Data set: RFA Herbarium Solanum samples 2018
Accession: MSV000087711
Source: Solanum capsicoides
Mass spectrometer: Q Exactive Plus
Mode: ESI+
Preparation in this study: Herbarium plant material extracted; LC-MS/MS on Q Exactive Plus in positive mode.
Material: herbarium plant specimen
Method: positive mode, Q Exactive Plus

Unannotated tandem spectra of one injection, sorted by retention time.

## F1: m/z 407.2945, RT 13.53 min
407.2983/100
111.0806/79
83.0860/68
147.0803/65
267.1740/27
171.0802/24
121.0647/21
93.0704/19
173.0955/15
325.2156/14
133.1010/11
307.2058/10
107.0856/10
265.1579/10
187.1116/9
123.0806/8
123.1166/6
95.0858/6
121.1012/6
297.2190/6
267.1380/5
109.1013/5

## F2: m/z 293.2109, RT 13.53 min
149.1324/100
293.2151/88
275.2005/83
99.0443/65
135.1167/51
257.1890/31
147.1172/27
121.1008/25
69.0703/25
111.1167/22
107.0854/19
179.1063/18
95.0858/16
139.1114/15
199.1480/15
93.0702/15
217.1582/14
109.1016/13
209.1161/12
171.0796/12
175.1487/11
81.0702/11

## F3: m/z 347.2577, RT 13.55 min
347.2558/100
203.1792/28
329.2486/27
183.1017/25
67.9330/21
149.1323/21
185.1172/18
163.1481/15
319.2424/13
311.2357/12
187.1468/12
135.1163/11
109.1017/10
121.1013/10
139.0751/9
107.0856/9
81.0700/9
95.0852/9
161.1334/8
133.1013/8
293.2259/7
173.1319/7

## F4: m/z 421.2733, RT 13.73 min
421.2776/100
267.1738/68
403.2663/20
171.0800/13
135.0803/12
67.9439/9
155.0850/9
123.0803/7
250.1706/7
249.1630/6
385.2521/6
109.1012/6
281.1530/5
133.1008/5
361.2508/5
265.1580/5
121.1011/5
137.0956/4
263.1423/4
107.0857/4
199.1104/4
291.1732/4

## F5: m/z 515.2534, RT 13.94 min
515.2535/100
479.2754/16
67.8976/4
433.2720/4
127.0847/1
211.9151/1
184.0895/1
190.1223/1
107.0857/1
213.1397/1

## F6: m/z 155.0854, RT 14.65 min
155.0853/100
113.9638/41
131.9742/22
72.9376/12
153.0696/5
90.9480/5
114.0914/2
125.0961/1
68.0688/1
108.9583/1
68.0727/1
109.1011/1
129.0697/1

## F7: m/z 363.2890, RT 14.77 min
363.2933/100
175.1479/75
127.1117/61
327.2675/48
155.1065/47
121.1014/39
345.2805/34
277.2160/29
95.0859/26
119.0856/24
135.1166/22
173.1324/19
183.1382/18
133.1008/17
71.0497/17
139.1117/16
151.1119/15
109.1012/14
93.0702/14
81.0702/14
241.1945/13
193.1585/13

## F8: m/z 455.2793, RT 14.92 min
437.2679/100
267.1738/92
419.2580/71
265.1585/45
293.1891/44
155.1060/32
111.0804/29
137.0961/26
295.2041/24
135.0806/24
321.2197/22
67.9344/22
171.0802/21
409.2723/19
391.2613/19
85.0287/18
227.1426/17
155.0853/16
109.0648/16
283.1692/16
247.1477/15
377.2460/14

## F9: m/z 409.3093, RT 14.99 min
111.0806/100
83.0860/56
121.0649/38
267.1747/32
265.1582/26
269.1905/23
135.1167/21
391.2546/20
123.1171/18
309.2199/17
93.0701/17
99.0806/15
121.1013/15
109.1015/15
95.0858/15
147.0805/14
391.2997/12
171.0800/12
107.0856/11
81.0703/11
173.0959/11
115.0754/11

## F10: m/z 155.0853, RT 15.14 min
155.0853/100
113.9638/49
131.9742/24
72.9377/15
153.0696/6
90.9480/5
67.9330/2
114.0914/2
109.1012/1
67.0547/1
57.0341/1
69.9182/1

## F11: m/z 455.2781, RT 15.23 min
265.1583/100
455.2737/86
171.0801/66
147.0803/21
391.2624/17
197.0957/13
319.2043/10
223.1107/10
121.0646/10
173.0960/9
267.1734/9
135.1163/8
269.1891/8
107.0859/8
95.0860/7
266.1665/7
185.0948/6
99.0802/6
109.1006/6
437.2641/6
237.1253/5
127.1109/5

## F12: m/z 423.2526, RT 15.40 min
267.1739/100
423.2464/90
283.1689/40
405.2374/18
265.1570/16
123.0809/15
67.9386/14
171.0805/10
135.0805/10
139.0751/9
155.0854/9
157.1009/8
363.2310/7
381.2399/7
269.1903/7
109.1015/6
387.2310/6
249.1638/6
81.0700/6
175.1113/6
111.0445/6
95.0859/6

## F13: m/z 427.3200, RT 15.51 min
427.3243/100
121.0649/57
309.2205/50
111.0808/44
135.1166/44
269.1901/38
267.1733/32
83.0858/31
109.1012/27
327.2328/26
95.0856/24
121.1014/20
409.3090/19
93.0701/19
149.1321/17
175.1477/17
81.0703/16
147.0798/15
135.0801/15
147.1167/14
107.0855/13
391.2992/13

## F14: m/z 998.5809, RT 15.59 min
267.1740/100
598.3191/57
426.2089/40
616.3295/34
580.3087/17
421.2732/13
980.5703/13
542.2921/10
962.5566/7
403.2624/7
439.2843/7
383.2560/7
998.5671/6
249.1632/5
171.0801/5
155.0849/4
524.2792/4
96.9951/3
464.2245/3
347.2376/3
365.2463/3
311.1997/2

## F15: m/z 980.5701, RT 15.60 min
598.3185/100
267.1739/28
580.3099/23
980.5661/19
421.2733/18
962.5596/17
426.2099/10
439.2821/9
403.2617/5
383.2577/5
562.2925/4
696.3901/4
524.2830/4
542.2944/3
345.2179/2
551.8718/2
519.1417/2
198.9032/2
107.0130/2

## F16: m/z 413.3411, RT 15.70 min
413.3440/100
269.1896/84
123.1168/40
141.1270/24
395.3343/24
111.1169/21
255.2100/19
147.1167/17
271.2054/16
83.0858/15
133.1008/14
151.1120/12
95.0858/12
81.0702/11
377.3195/10
109.1012/9
69.0704/9
121.1012/9
149.1325/9
251.1787/7
135.1164/7
145.1004/7

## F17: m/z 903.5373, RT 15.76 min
447.2498/100
163.0727/59
479.2768/17
433.2713/7
67.9940/7
307.1646/3
97.0009/3
67.9979/3
176.2235/2
279.2484/2

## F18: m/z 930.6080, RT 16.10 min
267.1740/100
393.2781/27
439.2838/18
379.2638/3
375.2652/2
97.0035/2
739.9062/2
171.0803/2
295.7053/1
249.1628/1
125.0960/1
561.0257/1
83.9615/1
420.4272/1

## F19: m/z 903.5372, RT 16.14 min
447.2499/100
163.0727/45
479.2759/21
433.2678/4
419.2561/3
215.9904/2
96.1301/2

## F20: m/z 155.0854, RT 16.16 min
155.0853/100
113.9638/28
131.9742/16
72.9376/9
153.0697/7
90.9481/3
67.9960/2
114.0915/2
96.9946/1
108.9586/1

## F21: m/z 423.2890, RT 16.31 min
423.2942/100
121.0648/63
265.1580/55
147.0803/45
405.2789/44
135.1167/37
269.1894/34
171.0800/30
173.0961/29
267.1745/24
67.9380/20
109.1014/20
107.0855/18
153.0907/17
161.1321/17
289.2151/16
387.2675/14
203.1424/14
155.1060/13
175.1110/13
81.0702/13
95.0858/12

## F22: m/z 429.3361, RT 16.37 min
429.3391/100
269.1892/75
411.3265/57
107.0859/27
268.1776/27
121.1012/26
149.1324/25
67.9198/24
109.1014/23
171.1168/22
95.0859/21
123.1168/21
393.3155/20
133.1011/19
147.1167/19
135.1169/18
189.1275/16
175.1482/16
209.1530/16
159.1166/16
173.1320/14
97.1015/13

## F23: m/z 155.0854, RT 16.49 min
155.0853/100
113.9638/38
131.9742/21
72.9376/11
153.0697/6
90.9480/5
114.0915/5
68.0018/3
116.9558/1

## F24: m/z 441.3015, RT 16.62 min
269.1896/100
268.1775/24
267.1742/15
251.1785/12
67.8880/9
395.2941/7
81.0704/4
377.2822/3
145.1012/3
406.2462/3
251.1565/2
109.1013/2
96.9961/2
135.1169/2
297.3333/2
97.1020/2
405.0220/2
195.1163/2
107.0856/2
281.7424/2
401.4474/2
68.9871/2

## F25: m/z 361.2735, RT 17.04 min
361.2759/100
277.1796/85
217.1948/81
99.0444/38
343.2632/37
109.1013/32
189.1640/28
325.2519/23
95.0860/23
147.1164/23
203.1796/23
215.1799/20
161.1325/19
135.1167/17
133.1012/15
69.0704/15
149.1325/15
81.0703/14
121.1013/14
325.0800/13
343.2257/12
105.0700/11

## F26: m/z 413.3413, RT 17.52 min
413.3444/100
141.1272/50
395.3314/48
109.1015/26
149.1322/21
121.1010/21
95.0858/19
81.0703/16
123.1169/15
135.1171/14
173.1326/13
107.0860/13
133.1013/12
67.9181/12
93.0699/12
161.1324/11
57.0705/11
159.1172/11
145.1010/10
147.1164/9
119.0857/9
199.1484/9

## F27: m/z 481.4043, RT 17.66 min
481.4096/100
463.3943/49
121.1012/35
109.1015/33
95.0859/33
161.1323/21
147.1168/20
81.0702/20
107.0858/19
127.1119/18
135.1165/17
149.1326/16
173.1319/16
123.1170/15
159.1165/15
187.1482/14
203.1796/14
201.1642/13
119.0856/13
69.0705/13
175.1485/12
133.1013/12

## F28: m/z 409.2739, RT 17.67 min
155.0853/100
109.1014/70
191.1790/63
95.0858/61
297.2209/59
267.1736/59
121.1011/49
123.0803/49
149.1326/49
265.1583/49
279.2103/45
81.0703/42
123.1168/40
209.1324/40
107.0858/37
83.0859/37
163.1482/37
135.1167/34
113.0598/33
203.1788/33
217.1947/32
141.0908/31

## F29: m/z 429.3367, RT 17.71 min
429.3318/100
371.2939/44
121.1012/39
411.3250/38
109.1013/30
175.1481/29
95.0859/27
147.1165/27
107.0857/25
81.0704/25
135.1166/22
217.1588/21
133.1008/18
93.0703/16
105.0701/16
159.1168/16
165.0907/15
393.3140/14
149.1324/14
123.1165/12
125.0961/12
161.1325/12

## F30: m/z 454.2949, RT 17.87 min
267.1741/100
454.2914/73
437.2674/68
297.2206/62
321.2203/44
419.2560/27
349.2525/25
155.0854/22
141.0542/21
391.2625/21
97.0652/19
225.1272/17
135.0806/16
123.0804/16
171.0804/15
109.1014/14
199.1116/14
293.1903/13
227.1428/13
95.0857/13
121.1010/13
211.1113/13

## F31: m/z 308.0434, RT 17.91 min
285.0281/100
308.0431/64
204.0873/24
242.9804/8
255.9879/6
267.0155/5
284.0196/4
170.0995/4
180.0446/4
234.0366/3
172.1153/2
236.0165/2
252.0477/1
237.9775/1
265.9959/1
202.0714/1

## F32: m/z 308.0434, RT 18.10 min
285.0273/100
308.0432/70
204.0874/24
242.9802/8
267.0152/6
255.9881/6
284.0203/5
180.0441/4
170.1000/4
68.0226/3
234.0372/3
265.9973/2
172.1155/2
236.0158/2
202.0716/1
237.9764/1
195.9850/1
252.0483/1
221.9997/1
71.0861/1

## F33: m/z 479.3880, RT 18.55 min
479.3917/100
461.3776/23
109.1015/18
95.0859/17
121.1011/17
173.1321/14
159.1165/14
147.1165/13
81.0702/13
107.0858/12
93.0701/11
133.1012/10
69.0705/10
119.0854/10
135.1167/10
161.1319/10
199.1481/10
145.1009/9
187.1480/9
123.1168/9
201.1632/9
175.1482/9

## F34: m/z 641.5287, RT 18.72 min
641.5219/100
623.5181/45
95.0859/43
135.1166/43
109.1013/43
81.0703/40
107.0856/38
121.1012/38
119.0855/28
147.1165/28
133.1011/27
149.1321/26
161.1325/24
159.1168/23
93.0702/23
123.1166/20
173.1325/19
69.0704/18
105.0701/17
175.1477/16
201.1635/16
213.1631/14

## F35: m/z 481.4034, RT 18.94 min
481.4072/100
463.3921/29
109.1014/26
121.1012/21
135.1167/19
95.0859/19
149.1324/18
175.1479/17
81.0703/16
163.1479/15
161.1323/12
93.0704/12
173.1326/10
147.1167/10
107.0857/10
203.1789/10
189.1635/10
133.1009/9
159.1163/8
187.1479/8
119.0856/8
123.1167/8

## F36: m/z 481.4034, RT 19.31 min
481.4070/100
95.0859/28
463.3940/24
121.1012/24
109.1014/23
81.0702/23
135.1165/19
149.1324/19
107.0858/17
147.1164/13
161.1325/13
133.1012/13
123.1168/11
159.1163/11
177.1633/11
163.1483/11
175.1479/10
119.0853/10
187.1481/10
189.1637/9
201.1636/9
93.0704/8

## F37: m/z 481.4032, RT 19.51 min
481.4081/100
463.3935/51
121.1012/33
95.0859/32
109.1012/32
161.1320/23
135.1169/22
81.0703/22
149.1321/19
107.0858/18
147.1164/16
163.1480/16
119.0855/16
93.0703/15
175.1484/14
133.1009/14
159.1166/13
123.1169/13
203.1799/12
173.1324/12
189.1638/12
201.1634/10

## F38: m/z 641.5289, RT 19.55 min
641.5333/100
95.0859/36
109.1013/31
81.0703/30
623.5177/28
135.1167/26
121.1011/26
107.0857/24
147.1166/22
159.1166/20
119.0855/20
149.1322/18
93.0701/18
133.1015/16
161.1320/16
173.1323/15
201.1635/14
123.1169/13
175.1481/13
199.1477/12
187.1476/12
145.1009/10

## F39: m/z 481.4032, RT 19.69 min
463.3947/100
95.0858/87
121.1012/80
109.1013/76
81.0704/72
107.0857/59
149.1323/51
135.1168/47
161.1322/41
133.1012/40
173.1323/38
93.0702/37
123.1169/37
147.1168/34
159.1165/34
175.1480/34
201.1638/33
187.1474/32
69.0705/31
163.1479/27
189.1633/26
145.1008/24

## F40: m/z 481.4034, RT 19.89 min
463.3929/100
109.1012/75
95.0858/63
121.1012/56
161.1323/44
81.0702/44
133.1011/42
135.1168/40
147.1164/39
149.1324/37
107.0861/34
123.1169/32
175.1476/30
159.1165/30
189.1638/27
163.1479/27
119.0855/27
203.1795/25
177.1632/25
173.1323/24
93.0700/23
145.1009/23

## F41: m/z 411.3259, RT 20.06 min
411.3205/100
109.1014/62
95.0858/47
121.1013/43
393.3145/41
147.1171/40
135.1165/39
119.0857/38
201.1638/34
133.1012/32
81.0702/31
93.0701/31
137.0961/28
107.0861/27
145.1004/24
67.9726/23
149.1325/23
161.1324/22
159.1174/22
173.1323/21
105.0702/20
175.1477/19

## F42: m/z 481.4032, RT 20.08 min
481.4075/100
463.3948/58
95.0858/56
81.0704/50
121.1013/42
109.1013/42
135.1167/33
149.1326/33
147.1168/29
161.1324/28
125.0958/26
119.0856/24
123.1168/23
159.1167/23
107.0857/23
189.1635/20
187.1479/20
175.1481/20
133.1011/18
173.1324/17
69.0703/16
163.1478/15

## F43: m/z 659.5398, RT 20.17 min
659.5439/100
641.5285/62
81.0702/59
107.0857/51
95.0858/50
109.1014/49
149.1322/45
121.1014/45
135.1169/44
161.1326/39
93.0703/38
133.1008/36
147.1169/36
119.0856/34
159.1167/33
175.1478/26
201.1632/24
187.1479/23
173.1318/22
213.1637/21
123.1165/20
125.0959/19

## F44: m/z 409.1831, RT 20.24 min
172.1153/100
116.0530/35
57.0705/16
204.0872/14
59.9907/6
67.9779/6
221.9850/2
117.9562/2
368.6669/2
156.9413/2
89.0421/2
83.0432/1

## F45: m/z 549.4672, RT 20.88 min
549.4602/100
121.1012/20
95.0857/19
109.1013/16
531.4601/16
135.1165/15
81.0703/14
175.1483/12
149.1320/12
133.1012/10
161.1321/10
107.0858/9
119.0854/8
93.0700/8
147.1165/8
123.1167/8
163.1478/7
173.1318/7
189.1642/7
159.1174/6
201.1647/6
69.0705/5

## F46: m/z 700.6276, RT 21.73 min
143.0160/100
413.3077/56
55.0185/32
683.5991/26
115.0214/22
89.0059/22
105.0010/11
161.0267/9
71.0860/6
431.3185/6
57.0704/5
73.0289/4
85.1016/4
81.0703/3
111.1167/3
95.0858/3
161.1316/3
97.1014/2
93.0702/2
429.3036/2
135.1168/2
109.1012/2

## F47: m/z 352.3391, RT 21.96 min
352.3388/100
329.3229/62
93.0370/40
91.0577/35
77.0423/17
75.0266/16
73.0473/11
105.0732/9
116.0527/8
119.0887/7
114.0735/6
79.0215/5
97.1014/5
59.0318/5
133.1043/4
145.1039/4
61.0110/4
57.0705/3
161.1354/3
329.9220/3
128.0889/3
83.0858/3
